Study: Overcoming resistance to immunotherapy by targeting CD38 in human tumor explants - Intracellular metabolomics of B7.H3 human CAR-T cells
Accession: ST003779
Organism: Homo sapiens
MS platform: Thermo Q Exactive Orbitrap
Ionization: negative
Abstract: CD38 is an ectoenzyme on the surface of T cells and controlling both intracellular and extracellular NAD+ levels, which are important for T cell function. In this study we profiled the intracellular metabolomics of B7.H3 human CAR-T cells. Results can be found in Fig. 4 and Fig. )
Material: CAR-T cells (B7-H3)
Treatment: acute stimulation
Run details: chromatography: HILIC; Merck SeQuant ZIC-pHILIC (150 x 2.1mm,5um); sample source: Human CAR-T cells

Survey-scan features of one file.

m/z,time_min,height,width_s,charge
108.033,2.89,1.7e5,5,-
181.052,2.89,1.6e5,12,-
101.061,2.91,9.9e5,20,-
188.986,2.93,2.6e5,9,-
87.009,2.95,1.2e6,11,-
247.045,2.95,2.5e5,16,-
72.009,2.95,2.0e5,11,-
238.035,2.95,1.8e5,14,-
116.035,2.97,1.3e6,10,-
159.067,2.99,1.3e6,5,-
130.041,2.99,1.2e6,5,-
150.067,2.99,1.2e6,5,-
147.067,2.99,1.2e6,5,-
202.073,2.99,1.1e6,5,-
162.067,2.99,1.1e6,5,-
189.078,2.99,1.1e6,5,-
177.078,2.99,1.0e6,5,-
98.025,2.99,9.4e5,12,-
179.057,2.99,9.1e5,6,-
186.078,2.99,9.1e5,5,-
161.046,2.99,8.9e5,5,-
108.020,2.99,8.7e5,5,-
82.041,2.99,8.6e5,5,-
187.062,2.99,8.3e5,5,-
149.046,2.99,8.2e5,5,-
125.035,2.99,7.8e5,5,-
198.078,2.99,7.4e5,5,-
172.062,2.99,7.1e5,5,-
216.089,2.99,7.1e5,5,-
135.067,2.99,7.1e5,6,-
166.062,2.99,7.0e5,5,-
173.046,2.99,6.9e5,5,-
214.073,2.99,6.8e5,5,-
152.046,2.99,6.7e5,5,-
138.067,2.99,6.6e5,5,-
225.089,2.99,6.5e5,5,-
160.063,2.99,6.4e5,6,-
164.046,2.99,6.4e5,5,-
173.083,2.99,6.0e5,5,-
146.036,2.99,5.9e5,5,-
144.056,2.99,5.5e5,6,-
190.073,2.99,5.4e5,6,-
200.094,2.99,5.4e5,6,-
201.078,2.99,5.3e5,5,-
146.072,2.99,5.2e5,6,-
193.073,2.99,5.1e5,6,-
133.040,2.99,4.9e5,5,-
113.035,2.99,4.9e5,5,-
92.025,2.99,4.8e5,5,-
228.089,2.99,4.7e5,6,-
176.046,2.99,4.7e5,5,-
108.056,2.99,4.6e5,5,-
205.073,2.99,4.6e5,6,-
191.057,2.99,4.5e5,5,-
97.040,2.99,4.4e5,5,-
255.099,2.99,4.3e5,5,-
191.093,2.99,4.2e5,6,-
158.047,2.99,4.1e5,5,-
213.089,2.99,4.1e5,6,-
243.099,2.99,4.1e5,6,-
310.902,2.99,4.1e5,5,-
151.062,2.99,4.0e5,8,-
204.089,2.99,3.9e5,7,-
241.083,2.99,3.9e5,5,-
210.078,2.99,3.8e5,6,-
229.083,2.99,3.7e5,5,-
134.072,2.99,3.7e5,6,-
232.083,2.99,3.6e5,6,-
127.051,2.99,3.6e5,7,-
230.104,2.99,3.6e5,7,-
203.093,2.99,3.6e5,5,-
183.067,2.99,3.5e5,6,-
188.057,2.99,3.4e5,5,-
185.082,2.99,3.3e5,5,-
165.078,2.99,3.2e5,7,-
226.073,2.99,3.2e5,5,-
217.073,2.99,3.2e5,5,-
90.010,2.99,3.1e5,10,-
161.083,2.99,2.9e5,6,-
227.067,2.99,2.8e5,8,-
219.088,2.99,2.7e5,6,-
177.041,2.99,2.6e5,5,-
96.009,2.99,2.3e5,14,-
192.041,2.99,1.9e5,3,-
225.051,3.01,5.8e5,24,1
172.025,3.01,3.6e5,15,-
234.088,3.01,1.9e5,35,-
241.035,3.01,1.9e5,23,-
195.030,3.01,1.6e5,16,-
191.046,3.02,6.7e5,30,-
210.060,3.02,2.5e5,41,-
364.078,3.02,2.3e5,19,-
297.025,3.02,2.1e5,15,-
209.009,3.02,1.6e5,17,-
178.051,3.04,8.4e5,17,1
142.051,3.08,1.9e5,19,-
289.049,3.08,1.7e5,19,-
195.041,3.10,9.8e5,19,1
186.040,3.10,2.4e5,22,-
100.985,3.14,1.0e6,168,-
139.051,3.14,6.5e5,17,-
123.902,3.14,3.7e5,30,-
176.020,3.14,2.1e5,14,-
265.130,3.14,1.7e5,31,-
253.046,3.16,9.1e5,44,1
198.040,3.16,8.5e5,20,1
205.035,3.16,4.5e5,27,-
181.025,3.16,2.8e5,13,-
375.030,3.16,2.2e5,15,-
251.067,3.16,2.0e5,21,-
105.936,3.16,1.6e5,40,-
179.046,3.18,9.2e5,66,-
249.051,3.18,1.7e5,16,-
214.035,3.22,4.4e5,14,-
256.046,3.24,5.9e5,34,1
165.030,3.24,4.6e5,34,-
285.025,3.24,2.2e5,15,-
208.048,3.28,1.7e5,24,-
199.024,3.32,4.1e5,23,-
186.078,3.34,1.3e6,5,-
177.078,3.34,1.3e6,5,-
202.073,3.34,1.3e6,5,-
124.051,3.34,1.2e6,5,-
212.056,3.34,1.2e6,14,1
179.057,3.34,1.2e6,11,-
161.046,3.34,1.2e6,5,-
292.891,3.34,1.1e6,11,-
149.047,3.34,1.1e6,8,-
187.062,3.34,1.1e6,5,-
108.020,3.34,1.1e6,5,-
125.035,3.34,1.1e6,5,-
82.041,3.34,1.1e6,5,-
160.051,3.34,1.1e6,5,-
216.089,3.34,1.0e6,5,-
198.078,3.34,1.0e6,5,-
119.025,3.34,1.0e6,5,-
172.062,3.34,9.9e5,5,-
166.062,3.34,9.6e5,5,-
164.046,3.34,9.4e5,5,-
214.073,3.34,9.1e5,5,-
138.067,3.34,9.0e5,5,-
173.046,3.34,8.6e5,5,-
144.056,3.34,8.5e5,8,-
200.094,3.34,8.5e5,7,-
91.030,3.34,8.4e5,5,-
173.083,3.34,8.3e5,5,-
105.046,3.34,8.2e5,5,-
146.072,3.34,8.1e5,6,-
225.089,3.34,7.8e5,5,-
178.062,3.34,7.7e5,6,-
95.025,3.34,7.7e5,5,-
184.062,3.34,7.6e5,5,-
152.046,3.34,7.2e5,5,-
146.036,3.34,7.2e5,5,-
182.046,3.34,7.1e5,22,-
111.020,3.34,7.1e5,5,-
201.078,3.34,6.9e5,5,-
191.057,3.34,6.6e5,6,-
133.040,3.34,6.6e5,5,-
168.066,3.34,6.4e5,12,-
113.035,3.34,6.3e5,5,-
200.056,3.34,6.3e5,11,-
110.036,3.34,6.2e5,5,-
228.089,3.34,6.1e5,6,-
150.031,3.34,6.1e5,5,-
191.093,3.34,6.0e5,9,-
255.099,3.34,5.8e5,5,-
97.040,3.34,5.8e5,5,-
108.056,3.34,5.7e5,6,-
210.078,3.34,5.6e5,7,-
123.020,3.34,5.5e5,5,-
185.082,3.34,5.5e5,6,-
81.046,3.34,5.4e5,8,-
92.025,3.34,5.3e5,5,-
174.067,3.34,5.3e5,6,-
176.046,3.34,5.0e5,5,-
203.093,3.34,4.9e5,5,-
173.957,3.34,4.9e5,5,-
190.062,3.34,4.9e5,5,-
194.057,3.34,4.8e5,19,-
188.057,3.34,4.7e5,5,-
241.083,3.34,4.7e5,5,-
116.025,3.34,4.6e5,6,-
243.099,3.34,4.6e5,5,-
120.020,3.34,4.5e5,5,-
180.077,3.34,4.5e5,5,-
158.047,3.34,4.5e5,6,-
237.089,3.34,4.4e5,8,-
217.073,3.34,4.3e5,8,-
229.083,3.34,4.2e5,5,-
203.057,3.34,4.0e5,5,-
194.939,3.34,4.0e5,5,-
196.062,3.34,4.0e5,5,-
158.036,3.34,4.0e5,5,-
212.094,3.34,3.9e5,9,-
147.030,3.34,3.9e5,7,-
176.082,3.34,3.9e5,8,-
110.024,3.34,3.8e5,20,-
199.062,3.34,3.8e5,7,-
226.073,3.34,3.8e5,6,-
